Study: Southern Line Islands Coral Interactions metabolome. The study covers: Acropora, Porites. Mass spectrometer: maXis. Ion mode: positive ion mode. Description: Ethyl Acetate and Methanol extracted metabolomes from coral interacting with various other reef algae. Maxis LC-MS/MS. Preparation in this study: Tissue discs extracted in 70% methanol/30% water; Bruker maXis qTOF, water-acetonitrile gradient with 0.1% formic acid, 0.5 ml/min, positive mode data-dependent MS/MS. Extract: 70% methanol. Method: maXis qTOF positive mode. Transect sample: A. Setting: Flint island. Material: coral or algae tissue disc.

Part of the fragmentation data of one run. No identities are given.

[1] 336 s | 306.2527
mz,intensity
89.0441,180
121.1070,143
122.0616,299
136.0755,160
137.0756,143
140.1122,156
176.1062,143
211.0618,163
212.2431,197
234.1835,999
235.1927,190
236.1958,214
249.0886,146
262.2177,160

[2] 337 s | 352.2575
mz,intensity
105.0695,249
121.0632,135
150.0951,121
176.9444,131
236.2087,166
237.2084,110
273.2438,106
276.1936,742
276.2325,535
277.1975,135
277.2344,198
294.2030,999
295.2104,157
320.2211,125

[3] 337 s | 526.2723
mz,intensity
144.0696,696
145.0616,572
194.0859,365
239.1473,999
280.1678,407
289.0235,393
298.1490,344
301.1636,386
305.1775,393
339.1704,565
355.0811,358
364.1792,372
365.1871,372
366.1906,379

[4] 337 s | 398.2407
mz,intensity
119.0850,163
120.0840,163
121.0653,149
149.0033,166
159.1056,152
166.0176,159
166.0817,186
206.1319,156
212.9134,149
300.2339,999
301.2273,230
302.2409,186
322.2149,230
323.2450,271

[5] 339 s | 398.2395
mz,intensity
157.1089,101
162.0897,103
184.9710,119
201.0858,103
202.8962,101
205.1311,135
222.1364,108
224.0687,106
239.0156,117
270.1751,128
297.6859,110
300.2325,999
301.2301,344
326.9240,112

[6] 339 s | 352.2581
mz,intensity
117.0567,90
148.0810,112
156.0329,90
236.2044,298
237.2035,122
248.2011,155
276.1976,809
276.2327,533
277.1928,105
277.2365,225
294.2048,999
295.2111,226
320.2221,226
350.2603,100

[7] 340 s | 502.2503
mz,intensity
122.0618,266
164.9171,246
228.0576,256
229.0716,241
250.1833,241
263.1471,251
353.2189,251
399.2119,398
443.2032,369
458.2497,999
459.2508,280
460.2349,276
484.2256,384
485.2274,448

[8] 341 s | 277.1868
mz,intensity
117.0721,459
132.0771,459
137.0649,999
138.0666,500
148.0744,550
159.1207,459
176.1036,540
198.9338,591
199.9356,510
226.8686,500
230.9095,479
232.9311,469
234.9504,826
251.0809,479

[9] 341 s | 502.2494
mz,intensity
110.8406,382
123.0840,507
155.1167,421
243.9948,460
249.8179,374
299.1259,406
303.1531,546
327.1861,562
348.1992,398
417.2450,390
443.2028,999
458.2483,780
459.2485,515
460.2238,492

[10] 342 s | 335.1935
mz,intensity
134.0976,337
141.9866,281
142.9440,275
150.0694,331
152.0753,287
152.9823,362
164.1101,281
201.8764,306
213.8845,281
220.1710,549
236.1993,999
250.1105,487
260.1622,293
298.9056,356

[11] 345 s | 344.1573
mz,intensity
105.0697,587
111.0798,562
140.1407,575
146.1146,637
205.0878,562
217.0451,562
228.0592,575
246.1842,999
267.0033,649
275.0933,637
286.9099,549
293.0595,849
300.2256,587
301.1056,624

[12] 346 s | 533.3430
mz,intensity
104.1029,681
147.0809,742
170.0997,818
196.0907,742
210.9523,999
258.1826,681
265.0944,757
270.1010,727
291.0943,878
294.1800,696
304.0970,757
379.8665,696
383.1241,727
531.2838,727

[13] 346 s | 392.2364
mz,intensity
107.0103,219
133.0322,735
144.0979,214
177.0883,214
184.1161,201
207.1017,237
208.1168,214
228.8603,228
246.1835,219
249.7579,255
260.1994,999
261.2075,716
329.2375,205
348.8640,242

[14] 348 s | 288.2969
mz,intensity
102.0910,232
106.0870,508
140.1544,276
140.9685,232
143.9951,292
199.0583,243
200.1099,226
201.0767,254
203.9487,221
234.1836,281
244.3055,309
249.1825,221
286.2318,221
288.2926,999

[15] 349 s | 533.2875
mz,intensity
95.1030,749
109.0647,716
117.0695,915
182.1368,999
185.0384,799
217.1953,816
235.0624,733
267.0029,832
295.1020,866
302.2114,733
307.0434,749
322.1013,849
367.1995,899
368.1383,816

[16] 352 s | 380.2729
mz,intensity
83.0541,336
121.0659,626
124.1132,336
174.9897,380
175.0385,358
190.9716,462
260.2005,947
267.1985,373
302.2137,999
303.2103,403
320.2202,939
322.2417,500
378.2573,552
380.2680,432

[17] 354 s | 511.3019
mz,intensity
105.0695,279
129.0705,269
133.0984,677
145.0744,360
159.1156,999
165.0880,274
176.1616,295
215.1774,790
239.1805,403
259.9728,285
276.1268,306
390.1715,279
416.9684,274
493.3109,290

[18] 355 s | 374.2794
mz,intensity
119.0700,62
123.0680,115
127.0312,57
136.0766,125
145.0842,68
150.0938,64
156.0105,68
160.0738,57
164.1409,72
188.1105,57
260.2010,999
261.1993,216
277.1534,80
287.8949,68

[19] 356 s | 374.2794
mz,intensity
123.0689,120
133.0374,38
136.0740,110
144.0784,40
152.0461,50
164.0746,40
182.0805,40
190.1222,45
260.2013,999
261.0654,50
261.2047,228
300.1908,57
301.2366,42
337.0045,39

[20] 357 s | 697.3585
mz,intensity
187.1470,400
196.1100,338
233.2322,351
261.2133,345
281.1119,338
357.1543,999
358.1546,338
437.1893,503
526.6464,351
528.6305,386
535.7702,317
677.4179,310
695.3380,530
695.3835,345

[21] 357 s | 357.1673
mz,intensity
105.0696,651
130.9998,538
147.0325,681
156.0353,598
163.1530,492
170.9954,590
182.0360,719
191.0339,568
273.0337,484
276.1271,795
277.1290,598
293.0531,999
311.0634,666
321.0486,492

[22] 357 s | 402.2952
mz,intensity
140.1453,390
144.0671,375
144.0838,570
163.1327,382
167.9519,375
172.1251,546
182.0375,515
185.1238,601
187.0229,507
254.2099,390
260.1144,421
286.1988,999
286.9602,429
328.2313,648

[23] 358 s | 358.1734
mz,intensity
127.0346,436
142.0816,406
147.0517,406
156.0337,917
195.1042,796
199.0249,406
228.0573,451
237.0610,451
246.1832,518
276.1299,796
293.0540,999
294.0600,548
311.0648,518
315.1643,601

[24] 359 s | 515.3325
mz,intensity
104.1035,393
105.0675,425
121.1009,331
131.0840,450
135.1160,756
150.1367,331
163.1427,468
171.1159,431
177.1008,412
184.0704,999
275.1093,375
334.2222,337
349.2139,362
373.1693,337

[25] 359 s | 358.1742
mz,intensity
105.0227,640
122.9936,586
138.0234,608
147.0281,565
156.0352,576
183.0620,652
196.1100,597
277.1392,999
287.1389,597
293.0614,869
299.2260,988
311.0577,684
324.1801,630
356.2489,684

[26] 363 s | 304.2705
mz,intensity
122.0993,123
123.0660,329
136.0804,275
137.0840,272
150.0908,183
151.1072,186
153.1379,129
178.0268,132
216.8614,132
232.2154,126
234.1856,999
235.1884,252
236.1932,126
257.1700,186

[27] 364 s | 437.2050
mz,intensity
117.0719,886
153.0542,754
159.0132,773
166.1540,867
177.0244,754
203.0438,886
220.1624,792
227.1720,829
278.9028,886
291.0912,999
303.1184,848
346.0234,886
359.0348,810
411.0934,923

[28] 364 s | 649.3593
mz,intensity
304.1006,594
347.1276,811
356.2082,666
393.3197,608
400.2859,681
417.0509,695
437.1919,999
438.2019,768
487.3023,608
500.7383,710
509.3214,608
528.0320,608
577.2361,666
611.2335,666

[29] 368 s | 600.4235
mz,intensity
102.0681,254
104.1053,248
117.0869,254
132.1186,348
273.0899,248
279.0973,254
303.1953,248
350.1700,270
352.1590,331
383.1731,254
409.0257,386
533.2747,436
534.2871,464
582.3996,999

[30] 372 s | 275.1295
mz,intensity
96.0195,427
107.0888,397
113.0137,381
118.0320,420
119.0896,389
130.9991,999
136.9336,397
147.0311,473
149.0497,374
157.0090,374
190.0372,397
191.0289,412
206.0465,450
232.9314,427

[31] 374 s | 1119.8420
mz,intensity
104.1089,791
185.0953,999
287.0680,707
341.1530,936
538.3021,645
615.3479,603
649.1857,666
797.3599,541
827.7737,894
855.9363,562
880.1773,728
943.9659,583
951.5575,686
984.4250,686

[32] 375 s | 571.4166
mz,intensity
128.9825,355
130.0493,388
287.1995,339
289.1591,380
305.1665,355
306.2034,330
371.2303,396
434.2336,429
464.4839,388
486.3981,388
492.3287,405
568.3872,685
568.8907,999
569.3910,438

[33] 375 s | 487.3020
mz,intensity
104.1060,999
111.0083,654
132.1058,999
184.0744,631
214.9745,595
233.0997,666
269.1102,607
283.1326,547
291.1965,559
313.1519,559
328.4040,559
355.2500,583
365.1426,726
370.9041,547

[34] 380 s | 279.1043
mz,intensity
91.0508,250
109.0627,627
117.0614,266
117.0825,260
118.9723,250
119.0845,430
125.0599,574
136.0175,229
137.0602,999
145.1034,260
149.0309,234
166.0717,244
219.1775,229
224.1329,377

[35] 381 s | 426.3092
mz,intensity
117.0716,536
142.0221,484
155.0116,999
172.0935,526
179.1087,484
187.0553,526
190.0643,505
195.0938,494
216.9399,515
240.8802,515
247.1260,579
262.1402,505
351.2362,473
394.1918,526

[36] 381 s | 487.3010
mz,intensity
120.0884,965
126.0338,745
128.0618,846
156.0401,880
177.0106,711
187.0798,711
220.0318,711
241.1491,728
259.0802,999
271.1339,846
297.1429,745
363.8999,864
376.0813,813
395.8453,830

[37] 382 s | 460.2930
mz,intensity
102.0698,299
107.0907,289
115.0518,262
177.0874,251
187.0743,240
266.0961,262
293.0641,256
302.8931,256
331.1037,251
337.2662,545
354.1554,246
401.2378,481
417.2345,999
418.2323,267

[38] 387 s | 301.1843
mz,intensity
74.9062,494
104.1067,443
112.9947,443
115.0611,505
117.0696,433
129.0753,608
141.0209,484
162.9523,484
175.0094,474
183.1187,463
184.0751,659
209.0687,433
231.0973,999
243.1006,433

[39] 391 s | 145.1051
mz,intensity
90.0407,296
91.0577,254
103.0537,339
105.9673,381
115.0544,102
116.0570,279
121.9689,796
123.9583,119
124.0203,381
126.0500,372
128.0618,737
129.0681,999
132.0845,449
142.0702,559

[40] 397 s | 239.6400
mz,intensity
93.0700,195
113.0579,199
114.9684,294
118.9169,368
136.9305,999
152.9526,186
154.9397,506
155.9927,195
165.0905,216
172.9508,294
193.9693,234
194.9463,216
195.1520,203
219.0880,195

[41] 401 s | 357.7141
mz,intensity
101.0590,613
102.0840,613
106.0716,999
116.0788,626
129.0734,773
143.0821,586
168.0885,746
200.9980,639
218.9911,600
253.0654,639
259.2803,600
262.1952,626
276.0807,613
288.1210,666

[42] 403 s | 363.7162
mz,intensity
104.1153,361
105.0754,437
129.0770,361
136.9342,860
176.0847,354
189.0321,403
204.1674,361
224.9505,361
253.1376,347
261.1561,403
289.2294,382
289.2869,437
331.2595,999
349.2730,673

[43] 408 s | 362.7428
mz,intensity
116.0168,621
172.1199,333
184.0729,507
189.0015,424
189.0366,999
192.9594,341
202.1512,363
251.1507,371
260.8019,363
261.1551,810
263.1568,363
279.1685,341
296.0519,621
297.0543,394

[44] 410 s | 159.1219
mz,intensity
50.9316,242
91.0570,309
102.0497,266
115.0548,999
116.0596,418
117.0682,297
127.0513,279
128.0620,690
129.0698,739
130.0726,345
131.0849,260
141.0756,266
143.0891,509
152.0679,279

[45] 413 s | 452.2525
mz,intensity
105.0706,175
114.9702,197
157.1009,280
239.1799,170
251.1572,165
271.1402,315
327.1266,999
328.1317,205
329.1335,145
335.1821,178
345.1388,475
346.1390,276
411.2885,194
419.2841,162

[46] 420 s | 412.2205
mz,intensity
115.0627,137
117.0703,129
119.0875,131
131.0845,351
146.9946,124
157.0983,133
227.0734,174
245.0834,218
250.1832,146
305.1041,159
306.1110,150
363.1100,999
364.1104,236
377.1220,148

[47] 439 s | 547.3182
mz,intensity
273.1462,355
274.1489,94
284.3272,47
285.1458,999
286.1476,217
287.1498,75
293.1703,103
294.1746,136
297.1472,91
299.1607,631
300.1623,88
301.1410,50
463.2529,66
465.3381,49

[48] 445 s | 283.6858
mz,intensity
104.1078,790
106.1086,476
131.0887,999
147.1179,742
148.0794,571
172.0755,704
175.1035,647
184.0733,514
186.0896,733
186.1431,485
192.9578,495
210.1234,666
210.9666,609
216.9814,561

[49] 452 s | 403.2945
mz,intensity
117.0711,647
131.0897,847
133.0999,580
145.0999,599
156.0903,714
171.1164,752
185.1281,590
187.1517,999
193.1338,676
199.1444,818
207.1453,495
211.1512,504
400.3159,552
401.2142,514

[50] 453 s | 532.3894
mz,intensity
104.1056,220
124.0772,287
130.0791,107
204.0414,162
254.0549,112
258.2807,160
260.0732,105
308.7029,112
429.2857,108
473.3015,999
474.3058,264
475.3037,125
530.3607,116
532.3958,134

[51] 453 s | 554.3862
mz,intensity
106.0637,785
145.0982,723
159.1184,989
251.0911,622
277.1765,540
299.1637,652
301.1715,805
331.2119,601
412.7612,999
414.2796,591
417.7911,611
447.2835,581
469.2714,611
552.3907,683

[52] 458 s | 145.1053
mz,intensity
103.0494,216
103.9525,173
105.0686,232
105.9506,243
115.0550,697
115.0859,243
116.0573,211
118.0708,227
123.9634,216
128.0618,999
129.0697,832
130.0787,167
131.9810,81
142.0720,248

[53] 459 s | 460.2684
mz,intensity
117.0689,612
237.0276,741
299.1287,693
309.1567,677
315.1203,765
318.1667,580
322.1708,693
325.1776,910
327.1303,604
402.2649,653
405.1483,741
431.1685,999
432.1760,604
460.2647,709

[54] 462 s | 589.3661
mz,intensity
227.0180,31
259.0042,36
285.1535,42
286.2126,114
286.3094,437
287.1602,272
287.3111,80
288.1673,64
289.1519,58
323.2015,34
325.1764,999
326.1798,256
327.1847,41
431.1706,48

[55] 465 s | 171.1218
mz,intensity
111.0171,317
115.0534,437
123.0028,245
128.0607,449
131.0525,275
131.0844,245
141.0698,999
142.0705,245
142.1010,353
152.0611,347
153.0740,293
155.0379,287
155.0803,419
156.1004,239

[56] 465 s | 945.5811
mz,intensity
341.1781,999
341.2532,56
341.3011,77
342.1838,336
343.1783,62
404.1262,56
419.3672,60
492.2743,77
502.1115,59
579.4048,59
643.3632,182
644.3719,145
653.3627,57
751.1193,62

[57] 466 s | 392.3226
mz,intensity
125.0551,205
125.0974,213
130.0836,192
148.8094,196
149.0324,364
156.0853,247
188.1135,188
234.1970,196
247.1329,217
262.1752,999
319.2684,192
325.0950,196
347.1831,192
377.6742,217

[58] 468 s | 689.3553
mz,intensity
283.1568,44
323.1979,88
324.2022,44
325.1758,90
374.3014,44
385.1744,48
387.1487,999
387.2454,76
388.1479,347
389.1554,71
389.2737,54
390.1543,70
391.1694,45
391.2482,117

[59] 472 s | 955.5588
mz,intensity
182.1342,59
310.1973,42
324.3486,55
325.1784,999
326.1803,227
327.1813,66
355.2020,67
508.0818,43
561.2708,44
564.2122,48
621.3565,47
635.3305,41
653.3492,119
654.3389,76

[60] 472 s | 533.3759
mz,intensity
118.0782,495
131.0877,495
169.0959,999
171.0796,673
171.1220,564
180.0874,554
195.1135,603
235.1307,781
260.0569,534
295.1794,504
441.2983,910
441.3246,653
473.2954,603
531.3532,692

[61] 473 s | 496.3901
mz,intensity
104.1088,489
105.0695,770
132.9385,552
184.0758,635
185.0782,999
193.1085,697
201.0205,520
206.1091,458
231.1394,500
240.1334,510
317.1481,520
320.1217,635
325.1806,947
411.2174,510

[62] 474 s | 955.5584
mz,intensity
190.2345,300
291.2238,268
320.0861,242
321.1089,300
325.1777,993
325.2342,333
326.1789,235
353.2534,235
535.4150,261
547.1531,255
595.3591,281
611.3425,235
653.3401,999
654.3497,248

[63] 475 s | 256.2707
mz,intensity
107.0867,821
114.9537,803
158.9250,696
179.1036,803
180.0958,732
183.1212,838
184.1110,642
191.9956,892
199.1008,999
205.0449,785
214.2225,678
222.0857,732
252.2367,803
254.1908,678

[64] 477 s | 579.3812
mz,intensity
220.9367,29
277.1702,35
289.8403,29
297.1815,28
299.1636,116
301.1778,999
301.2375,42
302.1802,219
303.1796,36
325.1813,41
327.1955,31
373.6546,27
420.3536,28
445.2399,28

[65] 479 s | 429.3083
mz,intensity
174.0946,763
192.0650,666
219.1330,638
224.1345,680
231.1007,624
301.1508,999
343.1897,930
343.2192,583
345.2761,638
353.1834,680
370.2281,652
386.0088,721
409.1628,597
427.2331,985

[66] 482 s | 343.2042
mz,intensity
49.9747,666
95.0837,641
105.0029,807
105.0697,922
131.0868,705
136.1267,589
147.0857,807
160.9893,653
168.8612,628
171.1161,602
193.0507,615
195.0682,641
201.0464,999
211.0767,602

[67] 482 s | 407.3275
mz,intensity
91.0553,431
105.0684,873
117.0718,473
119.0860,999
131.0865,532
133.1010,766
143.0823,550
159.1169,502
175.1506,419
185.1314,526
205.1947,515
215.1823,778
231.1729,490
315.2672,927

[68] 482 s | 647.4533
mz,intensity
125.1329,66
167.1070,62
178.0930,63
233.1138,58
277.1503,67
327.2200,88
343.1963,999
344.1987,345
345.2078,139
347.1792,88
361.2045,338
368.7155,65
402.6743,84
527.3046,60

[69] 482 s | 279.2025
mz,intensity
97.0677,330
107.0847,368
128.1138,300
132.9961,300
135.1139,293
141.0209,368
149.0243,999
154.0899,451
181.0534,346
181.9651,293
200.2034,353
224.1253,353
241.1588,315
263.1342,308

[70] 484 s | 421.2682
mz,intensity
50.0563,109
97.0656,122
125.0599,221
128.0620,118
135.0455,338
153.0550,999
154.0601,170
171.0663,389
172.0665,150
309.1275,221
343.1876,148
361.2321,249
362.2334,144
419.2693,197

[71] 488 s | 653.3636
mz,intensity
107.9658,500
168.1426,481
300.1621,445
323.1837,990
335.2142,990
349.2104,999
375.2270,654
376.2397,599
376.3212,635
405.1777,454
527.2904,881
576.3199,545
635.3404,672
636.3175,618

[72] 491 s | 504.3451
mz,intensity
172.1141,339
175.1484,418
179.0711,939
197.0805,999
198.0802,351
220.1111,333
232.9201,363
271.1287,333
305.1691,412
335.1498,472
444.3075,829
447.2678,515
502.3111,363
502.3374,412

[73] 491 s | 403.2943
mz,intensity
111.0438,238
123.0808,211
135.0626,220
155.0826,216
158.0603,247
190.0502,216
298.1419,229
349.2754,282
364.3250,260
369.2099,286
370.2126,247
371.2510,312
385.2689,999
386.2659,290

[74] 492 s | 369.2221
mz,intensity
119.0415,675
128.0459,716
165.0930,608
179.0340,608
182.0290,581
183.0589,594
185.1112,689
187.1123,621
214.9188,594
253.1062,608
268.2581,648
277.1031,648
279.1345,999
280.1496,689

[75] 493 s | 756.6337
mz,intensity
137.1314,172
209.0741,175
291.2032,160
349.1950,195
376.3164,999
377.2506,191
377.3204,590
379.2596,207
386.2832,172
401.2986,185
403.2829,913
404.2848,450
405.2883,169
423.2275,239

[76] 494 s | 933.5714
mz,intensity
226.9513,207
375.2364,169
466.8498,216
535.2856,220
537.2999,169
545.3712,182
553.2501,999
554.2540,719
556.2776,186
558.3314,195
559.1994,165
560.3460,195
569.9983,190
870.7480,195

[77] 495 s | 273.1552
mz,intensity
115.0540,351
118.9223,468
119.0829,351
122.9141,378
127.0750,369
136.9288,324
145.0289,477
154.9432,999
175.9478,396
184.1136,360
201.8850,495
202.1566,378
212.1185,324
214.1233,315

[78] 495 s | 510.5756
mz,intensity
104.1083,999
143.0844,471
173.1396,519
183.2073,519
193.0504,575
199.1007,453
228.0873,471
235.1295,745
245.1060,471
423.2319,471
469.2140,481
474.2891,471
482.7878,509
508.3287,754

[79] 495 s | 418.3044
mz,intensity
76.9281,153
98.9854,142
125.0583,338
133.8512,162
153.0531,999
154.0625,142
167.1042,162
171.0658,241
213.0558,128
227.1361,128
251.1882,131
280.9600,153
309.1305,187
361.2282,250

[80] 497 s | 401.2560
mz,intensity
109.0649,380
128.0418,371
136.0850,462
155.0650,396
221.8074,363
255.1536,405
281.2133,850
282.3067,355
299.2213,999
300.2317,652
317.2375,991
335.2534,380
341.2345,363
356.2494,438

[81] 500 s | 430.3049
mz,intensity
108.0797,368
121.1005,347
163.0361,340
187.0256,326
191.0812,361
266.1257,276
275.9916,333
318.1662,999
320.1648,276
323.1811,269
334.2480,269
340.2825,354
355.2542,276
427.3240,376

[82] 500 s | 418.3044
mz,intensity
112.9926,308
155.0124,829
169.0732,427
231.0730,320
267.0063,327
303.1569,308
306.1409,352
306.1686,999
313.1876,371
321.2055,308
330.2415,521
359.2417,352
415.3206,402
416.2225,521

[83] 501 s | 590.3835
mz,intensity
234.1449,403
262.1362,366
263.1307,410
271.1308,527
273.1462,807
281.1367,372
339.2899,900
421.2473,484
530.3433,999
531.3287,378
588.3668,521
588.4138,366
588.4703,552
588.6287,410

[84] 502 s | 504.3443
mz,intensity
190.1246,412
236.1279,999
249.1079,384
254.1403,717
262.1894,370
289.1815,379
330.1714,389
332.1832,435
360.2239,324
392.2122,439
393.2065,490
443.2952,356
444.3069,588
453.2303,495

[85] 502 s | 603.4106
mz,intensity
233.1870,287
266.1457,308
274.1441,323
275.1453,565
286.3083,353
292.1539,999
348.2225,489
366.2260,348
431.2267,308
490.2400,500
522.3829,414
542.3387,353
543.3688,726
601.3414,293

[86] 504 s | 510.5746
mz,intensity
57.0061,729
104.1071,999
111.0444,783
184.0705,770
202.1261,837
251.1859,742
286.3160,783
307.1140,729
310.2015,742
378.6965,729
417.1976,797
447.2080,716
492.5575,797
507.3259,959

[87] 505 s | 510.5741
mz,intensity
119.0828,466
145.9410,449
184.0682,433
248.1230,458
254.2823,716
258.2736,483
266.1395,449
268.2985,424
282.3087,999
284.2857,408
401.2510,466
423.2136,500
424.2267,741
492.5435,666

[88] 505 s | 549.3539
mz,intensity
217.1230,514
276.1613,999
286.1411,560
304.1542,812
332.2164,654
377.1898,840
378.2283,598
423.2236,626
437.2112,990
459.3953,644
489.3106,532
518.8278,598
547.3641,728
547.4355,682

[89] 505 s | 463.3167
mz,intensity
151.0329,532
163.1509,554
165.0905,576
166.0637,630
191.1854,543
199.8117,554
283.3502,565
335.2196,608
373.2651,684
417.2183,999
421.2016,684
453.2269,641
461.2924,879
461.3166,641

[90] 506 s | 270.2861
mz,intensity
104.9656,325
115.0540,350
118.9201,341
123.0377,491
135.0813,300
136.9306,500
154.9433,999
162.9445,325
186.1338,491
192.9533,283
198.1107,291
210.9695,325
212.1041,341
226.9586,425

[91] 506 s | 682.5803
mz,intensity
206.1407,624
249.1799,799
285.0416,599
293.1700,662
321.2118,999
354.2307,637
382.1931,624
383.2171,587
389.3350,674
413.3151,587
423.2245,812
545.2928,649
679.4721,662
680.4711,799
